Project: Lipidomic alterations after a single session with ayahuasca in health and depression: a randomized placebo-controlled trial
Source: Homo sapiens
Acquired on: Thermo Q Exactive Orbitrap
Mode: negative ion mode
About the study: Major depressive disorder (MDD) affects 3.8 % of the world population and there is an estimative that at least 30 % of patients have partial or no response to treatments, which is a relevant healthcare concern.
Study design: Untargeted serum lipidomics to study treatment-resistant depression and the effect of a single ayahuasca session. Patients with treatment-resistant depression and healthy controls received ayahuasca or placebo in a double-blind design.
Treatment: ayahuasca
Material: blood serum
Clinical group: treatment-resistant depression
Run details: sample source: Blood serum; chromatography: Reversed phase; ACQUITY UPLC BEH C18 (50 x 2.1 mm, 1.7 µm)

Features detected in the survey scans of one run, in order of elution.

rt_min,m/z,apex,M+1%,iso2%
12.94,381.374,2.0e5,-,-
12.94,211.065,1.7e5,-,-
12.94,367.116,1.6e5,-,-
12.94,465.190,1.5e5,-,-
12.94,377.137,1.5e5,-,-
12.94,300.145,1.2e5,-,-
12.96,410.162,3.2e5,-,-
12.96,279.100,2.6e5,-,-
12.97,179.956,2.5e5,-,-
12.97,230.915,2.0e5,-,-
12.97,421.164,1.7e5,-,-
12.97,328.168,1.4e5,-,-
12.98,451.210,3.9e5,-,-
12.98,351.122,3.7e5,-,-
12.98,423.179,3.1e5,-,-
12.98,407.148,2.4e5,-,-
12.99,309.111,3.1e5,-,-
12.99,201.150,1.9e5,-,-
12.99,150.002,1.9e5,-,-
12.99,478.229,1.5e5,-,-
13.01,487.255,2.5e5,-,-
13.01,146.867,2.2e5,-,-
13.01,293.116,1.7e5,-,-
13.02,144.870,2.5e5,-,-
13.02,155.911,2.1e5,-,-
13.02,425.158,2.1e5,-,-
13.02,424.180,1.9e5,-,-
13.03,365.137,4.4e5,-,-
13.03,349.142,3.8e5,-,-
13.03,259.082,2.7e5,-,-
13.03,397.162,2.6e5,-,-
13.03,395.166,2.3e5,-,-
13.03,377.173,2.1e5,-,-
13.03,152.937,1.8e5,-,-
13.03,409.200,1.8e5,-,-
13.03,341.223,1.7e5,-,-
13.03,208.016,1.6e5,-,-
13.03,309.205,1.6e5,-,-
13.03,327.218,1.6e5,-,-
13.03,355.112,1.5e5,-,-
13.04,293.080,3.2e5,-,-
13.04,255.088,2.6e5,-,-
13.04,203.093,2.1e5,-,-
13.04,536.271,2.0e5,-,-
13.04,299.114,2.0e5,-,-
13.04,325.106,2.0e5,-,-
13.04,381.205,1.8e5,-,-
13.04,261.098,1.8e5,-,-
13.04,215.056,1.3e5,-,-
13.05,307.095,3.6e5,-,-
13.05,429.249,2.0e5,-,-
13.05,200.905,1.9e5,-,-
13.05,283.228,1.7e5,-,-
13.05,157.908,1.4e5,-,-
13.07,341.137,3.6e5,-,-
13.07,173.886,3.3e5,-,-
13.07,408.189,2.0e5,-,-
13.07,297.135,2.0e5,-,-
13.07,295.132,2.0e5,-,-
13.07,357.228,1.8e5,-,-
13.07,511.330,1.8e5,-,-
13.07,445.208,1.8e5,-,-
13.07,311.223,1.7e5,-,-
13.07,253.108,1.7e5,-,-
13.07,323.221,1.6e5,-,-
13.08,323.021,2.9e5,-,-
13.08,519.149,2.7e5,-,-
13.08,592.282,2.6e5,-,-
13.08,231.124,2.5e5,-,-
13.08,425.327,1.9e5,-,-
13.09,383.143,3.4e5,-,-
13.09,187.061,2.9e5,-,-
13.09,130.992,2.7e5,-,-
13.09,445.258,2.1e5,-,-
13.09,271.155,2.1e5,-,-
13.09,182.989,1.7e5,-,-
13.10,222.952,4.1e5,-,-
13.10,197.930,3.4e5,-,-
13.10,478.229,2.3e5,-,-
13.10,473.239,1.9e5,-,-
13.10,412.980,1.8e5,-,-
13.10,385.260,1.8e5,-,-
13.11,618.298,3.7e5,-,-
13.11,217.014,2.9e5,-,-
13.11,127.040,2.7e5,-,-
13.11,593.277,2.6e5,-,-
13.11,182.950,2.1e5,-,-
13.11,125.097,2.1e5,-,-
13.12,243.087,3.0e5,-,-
13.12,489.248,2.9e5,-,-
13.12,491.245,2.2e5,-,-
13.12,283.119,2.1e5,-,-
13.12,423.261,1.8e5,-,-
13.14,515.300,4.4e5,-,-
13.14,305.176,2.8e5,-,-
13.14,453.226,2.0e5,-,-
13.14,531.283,2.0e5,-,-
13.14,684.597,1.9e5,-,-
13.15,380.033,4.0e5,-,-
13.15,615.324,2.9e5,-,-
13.15,125.061,1.9e5,-,-
13.15,289.166,1.9e5,-,-
13.15,229.072,1.8e5,-,-
13.15,206.995,1.7e5,-,-
13.15,335.895,1.6e5,-,-
13.16,204.994,3.7e5,-,-
13.16,141.012,2.8e5,-,-
13.16,197.082,2.2e5,-,-
13.16,397.200,1.5e5,-,-
13.16,333.192,1.5e5,-,-
13.17,269.139,2.0e5,-,-
13.17,475.255,2.0e5,-,-
13.17,341.161,1.7e5,-,-
13.17,517.301,1.6e5,-,-
13.17,199.053,1.4e5,-,-
13.19,116.929,3.8e5,-,-
13.19,539.345,3.4e5,-,-
13.19,209.067,3.4e5,-,-
13.19,365.956,2.7e5,-,-
13.19,503.286,2.3e5,-,-
13.19,425.053,2.1e5,-,-
13.19,250.917,2.0e5,-,-
13.19,260.982,2.0e5,-,-
13.19,937.898,1.8e5,-,-
13.19,141.054,1.6e5,-,-
13.20,414.923,3.9e5,-,-
13.20,338.937,3.4e5,-,-
13.20,277.936,2.3e5,-,-
13.20,496.926,2.1e5,-,-
13.20,492.246,1.7e5,-,-
13.21,332.921,3.9e5,-,-
13.21,340.934,2.9e5,-,-
13.21,327.145,2.8e5,-,-
13.21,551.032,2.8e5,-,-
13.21,419.228,1.9e5,-,-
13.22,198.976,4.2e5,-,-
13.22,145.087,3.5e5,-,-
13.22,100.934,3.4e5,-,-
13.22,241.070,3.3e5,-,-
13.22,441.942,3.0e5,-,-
13.22,255.049,2.6e5,-,-
13.22,139.076,2.5e5,-,-
13.22,489.270,2.4e5,-,-
13.22,122.061,1.8e5,-,-
13.22,299.113,1.7e5,-,-
13.23,444.985,4.2e5,-,-
13.23,141.022,3.7e5,-,-
13.23,282.976,2.9e5,-,-
13.23,364.979,2.8e5,-,-
13.23,415.197,2.6e5,-,-
13.23,146.054,2.3e5,-,-
13.23,194.989,2.3e5,-,-
13.23,159.976,2.1e5,-,-
13.23,131.071,2.1e5,-,-
13.23,311.259,2.0e5,-,-
13.24,359.939,4.2e5,-,-
13.24,125.043,3.3e5,-,-
13.24,709.021,3.0e5,-,-
13.24,203.009,3.0e5,-,-
13.24,199.061,2.9e5,-,-
13.24,307.997,2.8e5,-,-
13.24,358.946,2.5e5,-,-
13.24,207.066,2.1e5,-,-
13.26,306.026,4.3e5,-,-
13.26,468.309,3.6e5,-,-
13.26,416.920,2.4e5,-,-
13.26,443.046,2.3e5,-,-
13.26,242.028,2.0e5,-,-
13.26,440.950,1.6e5,-,-
13.26,565.004,1.6e5,-,-
13.26,283.118,1.6e5,-,-
13.26,376.196,1.5e5,-,-
13.27,287.045,3.8e5,-,-
13.27,250.981,2.7e5,-,-
13.27,225.038,2.6e5,-,-
13.27,117.056,2.6e5,-,-
13.27,334.917,2.4e5,-,-
13.27,656.968,2.4e5,-,-
13.27,319.034,2.3e5,-,-
13.27,431.030,2.2e5,-,-
13.27,451.971,1.9e5,-,-
13.28,193.962,4.1e5,-,-
13.28,602.974,4.0e5,-,-
13.28,900.595,2.3e5,-,-
13.28,402.998,2.3e5,-,-
13.28,146.025,2.0e5,-,-
13.28,425.054,1.9e5,-,-
13.29,301.078,3.9e5,-,-
13.29,547.990,3.2e5,-,-
13.29,225.995,2.9e5,-,-
13.29,623.976,2.5e5,-,-
13.29,315.040,2.2e5,-,-
13.29,146.969,1.8e5,-,-
13.30,483.001,3.5e5,-,-
13.30,169.051,3.1e5,-,-
13.30,274.971,3.1e5,-,-
13.30,150.056,2.3e5,-,-
13.30,406.288,2.2e5,-,-
13.30,523.330,1.7e5,-,-
13.30,255.087,1.5e5,-,-
